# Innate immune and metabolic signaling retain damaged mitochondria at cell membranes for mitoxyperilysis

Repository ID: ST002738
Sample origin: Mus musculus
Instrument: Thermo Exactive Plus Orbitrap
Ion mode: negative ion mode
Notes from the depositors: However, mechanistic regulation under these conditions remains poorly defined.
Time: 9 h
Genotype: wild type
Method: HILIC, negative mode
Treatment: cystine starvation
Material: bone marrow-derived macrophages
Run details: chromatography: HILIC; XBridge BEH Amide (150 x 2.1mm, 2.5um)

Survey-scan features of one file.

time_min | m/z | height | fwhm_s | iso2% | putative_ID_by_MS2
16.75 | 682.036 | 3.4e6 | 9 | - |
16.75 | 764.041 | 2.6e6 | 9 | - |
16.75 | 272.018 | 1.4e6 | 12 | - |
16.79 | 335.089 | 1.7e6 | 12 | - |
16.83 | 383.149 | 1.4e6 | 9 | - |
16.87 | 308.099 | 1.1e7 | 12 | - | C11H18NO9-
16.87 | 390.102 | 3.3e6 | 12 | - |
16.91 | 203.104 | 5.4e6 | 9 | - |
16.91 | 285.107 | 4.6e6 | 9 | - |
16.94 | 416.053 | 4.8e6 | 11 | - |
16.94 | 580.059 | 3.9e6 | 11 | - |
16.94 | 498.055 | 3.9e6 | 11 | - |
16.94 | 334.050 | 3.8e6 | 11 | - |
16.94 | 662.063 | 3.1e6 | 11 | - |
16.94 | 744.067 | 2.0e6 | 11 | - |
16.94 | 252.046 | 1.3e6 | 11 | - |
16.94 | 181.029 | 1.3e6 | 7 | - |
16.98 | 170.044 | 1.1e7 | 14 | - |
16.98 | 244.130 | 2.7e6 | 9 | - |
17.06 | 212.065 | 1.0e8 | 11 | 1 |
17.06 | 88.040 | 4.2e7 | 11 | - |
17.06 | 458.074 | 3.6e7 | 11 | 2 |
17.06 | 376.072 | 3.6e7 | 9 | 1 |
17.06 | 540.077 | 3.4e7 | 11 | 3 |
17.06 | 130.062 | 3.0e7 | 9 | - |
17.06 | 622.082 | 2.9e7 | 11 | 4 |
17.06 | 704.086 | 2.4e7 | 11 | 4 |
17.06 | 294.068 | 2.0e7 | 9 | - |
17.06 | 786.090 | 1.4e7 | 11 | 6 |
17.06 | 283.113 | 1.1e7 | 9 | - |
17.06 | 868.094 | 5.8e6 | 11 | 7 |
17.06 | 611.127 | 5.4e6 | 9 | - |
17.06 | 693.131 | 5.4e6 | 9 | - |
17.06 | 529.122 | 4.7e6 | 9 | - |
17.06 | 447.120 | 4.3e6 | 9 | - |
17.06 | 775.135 | 4.2e6 | 9 | - |
17.06 | 219.099 | 4.2e6 | 7 | - |
17.06 | 857.139 | 3.0e6 | 9 | - |
17.06 | 267.146 | 2.3e6 | 9 | - |
17.06 | 188.021 | 1.7e6 | 9 | - |
17.06 | 259.130 | 1.6e6 | 16 | - |
17.06 | 301.102 | 1.5e6 | 7 | - |
17.06 | 112.052 | 1.3e6 | 9 | - |
17.10 | 230.114 | 1.7e6 | 9 | - |
17.21 | 141.017 | 5.5e8 | 195 | - |
17.21 | 237.091 | 9.1e6 | 9 | - |
17.21 | 319.094 | 6.6e6 | 9 | - |
17.21 | 60.017 | 1.6e6 | 7 | - |
17.25 | 257.075 | 2.4e6 | 9 | - |
17.25 | 175.072 | 1.8e6 | 9 | - |
17.29 | 205.083 | 1.0e7 | 9 | - |
17.29 | 287.086 | 5.1e6 | 9 | - |
17.29 | 692.075 | 2.2e6 | 21 | - |
17.29 | 451.092 | 1.4e6 | 7 | - |
17.29 | 369.089 | 1.3e6 | 7 | - |
17.33 | 200.054 | 3.1e7 | 21 | 1 |
17.33 | 118.051 | 1.4e7 | 21 | - |
17.33 | 446.063 | 5.1e6 | 21 | - |
17.33 | 364.060 | 5.1e6 | 21 | - |
17.33 | 528.066 | 4.1e6 | 21 | - |
17.33 | 610.071 | 3.2e6 | 18 | - |
17.33 | 282.057 | 3.2e6 | 23 | - |
17.33 | 259.091 | 2.1e6 | 18 | - |
17.33 | 774.079 | 1.7e6 | 18 | - |
17.36 | 159.077 | 2.8e6 | 9 | - | alanyl-L-alanine, C6H12N2O3 [M-H]-
17.36 | 241.080 | 2.4e6 | 9 | - |
17.40 | 246.109 | 2.5e6 | 9 | - |
17.40 | 281.088 | 2.3e6 | 12 | - |
17.40 | 382.136 | 2.3e6 | 14 | - |
17.40 | 179.056 | 2.1e6 | 12 | - |
17.40 | 303.070 | 1.8e6 | 12 | - |
17.40 | 363.091 | 1.4e6 | 12 | - |
17.40 | 263.077 | 1.4e6 | 12 | - |
17.40 | 221.067 | 1.2e6 | 12 | - |
17.40 | 524.159 | 1.2e6 | 12 | - |
17.44 | 170.044 | 9.9e6 | 9 | - |
17.44 | 416.053 | 4.7e6 | 12 | - |
17.44 | 498.055 | 4.7e6 | 12 | - |
17.44 | 334.050 | 4.4e6 | 12 | - |
17.44 | 88.040 | 4.4e6 | 12 | - |
17.44 | 580.059 | 4.3e6 | 12 | - |
17.44 | 662.063 | 3.9e6 | 14 | 6 |
17.44 | 189.088 | 3.8e6 | 9 | - |
17.44 | 271.091 | 3.5e6 | 9 | - |
17.44 | 744.067 | 2.6e6 | 12 | - |
17.44 | 442.157 | 2.1e6 | 12 | - |
17.44 | 252.046 | 1.5e6 | 12 | - |
17.52 | 156.028 | 1.3e7 | 14 | - |
17.52 | 402.037 | 8.8e6 | 14 | - |
17.52 | 484.040 | 8.3e6 | 14 | 3 |
17.52 | 566.044 | 7.4e6 | 14 | 3 |
17.52 | 320.034 | 7.2e6 | 14 | - |
17.52 | 648.047 | 6.7e6 | 14 | 4 |
17.52 | 74.024 | 6.4e6 | 14 | - |
17.52 | 730.051 | 5.2e6 | 14 | 6 |
17.52 | 238.031 | 2.3e6 | 14 | - |
17.52 | 812.055 | 2.3e6 | 14 | - |
17.52 | 243.060 | 1.3e6 | 9 | - |
17.63 | 306.076 | 1.8e7 | 12 | 3 |
17.63 | 191.067 | 8.0e6 | 9 | - | C6H11N2O5-
17.63 | 328.058 | 4.6e6 | 12 | - |
17.63 | 432.043 | 4.2e6 | 12 | - |
17.63 | 273.070 | 4.1e6 | 9 | - |
17.63 | 410.061 | 4.1e6 | 12 | 6 |
17.63 | 514.046 | 3.9e6 | 12 | - |
17.63 | 596.050 | 3.4e6 | 12 | - |
17.63 | 350.041 | 2.9e6 | 12 | - |
17.63 | 678.056 | 2.1e6 | 12 | - |
17.63 | 760.060 | 1.7e6 | 12 | - |
17.63 | 842.063 | 1.2e6 | 12 | - |
17.67 | 146.046 | 8.7e6 | 9 | - |
17.67 | 168.028 | 3.9e6 | 9 | - |
17.67 | 578.044 | 2.8e6 | 9 | - |
17.67 | 250.031 | 2.1e6 | 9 | - |
17.67 | 496.040 | 1.9e6 | 9 | - |
17.67 | 660.047 | 1.7e6 | 9 | - |
17.67 | 742.051 | 1.5e6 | 9 | - |
17.67 | 414.037 | 1.4e6 | 9 | - |
17.67 | 332.034 | 1.3e6 | 9 | - |
17.75 | 316.117 | 6.0e6 | 12 | - | C8H20NO6P [M+CH3COO]-
17.75 | 242.080 | 3.6e6 | 12 | - | C7H17NO6P-
17.75 | 232.094 | 2.5e6 | 14 | - |
17.75 | 480.122 | 1.9e6 | 9 | - |
17.75 | 398.120 | 1.9e6 | 12 | - |
17.75 | 562.126 | 1.8e6 | 9 | - |
17.75 | 644.130 | 1.6e6 | 9 | - |
17.75 | 726.134 | 1.4e6 | 9 | - |
17.75 | 808.138 | 1.2e6 | 7 | - |
17.82 | 145.062 | 7.0e6 | 14 | - |
17.82 | 227.065 | 6.4e6 | 14 | - |
17.82 | 323.029 | 5.2e6 | 25 | - |
17.82 | 399.144 | 4.6e6 | 9 | - |
17.82 | 273.120 | 1.9e6 | 9 | - |
17.82 | 558.065 | 1.8e6 | 9 | - |
17.82 | 580.047 | 1.5e6 | 9 | - |
17.82 | 555.078 | 1.3e6 | 14 | - |
17.82 | 391.071 | 1.3e6 | 18 | - |
17.82 | 347.040 | 1.3e6 | 16 | - |
17.82 | 309.068 | 1.2e6 | 14 | - |
17.82 | 481.147 | 1.2e6 | 11 | - |
17.86 | 346.056 | 3.2e6 | 16 | - |
17.86 | 231.099 | 1.7e6 | 9 | - |
17.90 | 282.958 | 1.9e7 | 23 | 2 |
17.90 | 96.970 | 1.9e7 | 21 | - |
17.90 | 364.961 | 1.4e7 | 21 | 2 |
17.90 | 178.973 | 1.2e7 | 21 | - |
17.90 | 446.964 | 1.1e7 | 23 | 3 |
17.90 | 610.972 | 4.8e6 | 23 | 2 |
17.90 | 175.072 | 4.6e6 | 11 | - |
17.90 | 78.959 | 4.5e6 | 18 | - |
17.90 | 714.958 | 3.9e6 | 21 | 5 |
17.90 | 260.976 | 3.9e6 | 21 | - |
17.90 | 632.954 | 3.0e6 | 23 | - |
17.90 | 132.030 | 2.8e6 | 9 | - |
17.90 | 796.961 | 2.7e6 | 25 | - |
17.90 | 200.955 | 2.5e6 | 21 | - |
17.90 | 218.078 | 2.2e6 | 11 | - |
17.90 | 692.976 | 1.2e6 | 25 | - |
17.94 | 528.966 | 6.5e6 | 25 | 4 |
17.94 | 257.075 | 4.2e6 | 9 | - |
17.94 | 229.012 | 2.6e6 | 11 | - |
17.94 | 550.948 | 1.2e6 | 23 | - |
17.98 | 186.038 | 2.0e7 | 16 | - |
17.98 | 302.534 | 1.0e7 | 11 | - |
17.98 | 104.035 | 9.0e6 | 16 | - |
17.98 | 432.048 | 4.0e6 | 14 | - |
17.98 | 350.045 | 3.7e6 | 14 | - |
17.98 | 514.050 | 3.6e6 | 14 | - |
17.98 | 596.054 | 3.1e6 | 16 | - |
17.98 | 313.524 | 2.8e6 | 11 | - |
17.98 | 268.041 | 2.2e6 | 14 | - |
17.98 | 678.059 | 2.1e6 | 16 | - |
17.98 | 628.058 | 2.1e6 | 11 | - |
17.98 | 760.063 | 1.6e6 | 18 | - |
17.98 | 878.965 | 1.5e6 | 23 | 10 |
17.98 | 303.035 | 1.5e6 | 11 | - |
17.98 | 710.062 | 1.3e6 | 9 | - |
17.98 | 231.060 | 1.2e6 | 11 | - |
17.98 | 298.102 | 1.2e6 | 7 | - |
18.01 | 216.099 | 2.0e6 | 9 | - |
18.05 | 258.182 | 1.2e6 | 14 | - |
18.09 | 214.049 | 1.2e7 | 12 | - | C5H13NO6P-
18.09 | 296.052 | 2.9e6 | 12 | - |
18.09 | 460.058 | 1.4e6 | 9 | - |
18.09 | 378.055 | 1.2e6 | 9 | - |
18.13 | 213.049 | 1.5e6 | 14 | - |
18.13 | 131.046 | 1.5e6 | 16 | - |
18.17 | 613.141 | 2.5e6 | 9 | - |
18.21 | 202.083 | 2.3e6 | 9 | - |
18.32 | 96.960 | 1.8e7 | 9 | - |
18.32 | 200.945 | 1.8e7 | 9 | 3 |
18.32 | 282.948 | 1.4e7 | 9 | 3 |
18.32 | 364.951 | 1.0e7 | 9 | - |
18.32 | 446.954 | 7.3e6 | 9 | 4 |
18.32 | 528.957 | 6.2e6 | 9 | - |
18.32 | 610.962 | 4.7e6 | 9 | - |
18.32 | 565.048 | 3.2e6 | 9 | - |
18.32 | 587.030 | 2.8e6 | 9 | - |
18.32 | 692.965 | 2.8e6 | 9 | - |
18.32 | 774.970 | 2.3e6 | 9 | - |
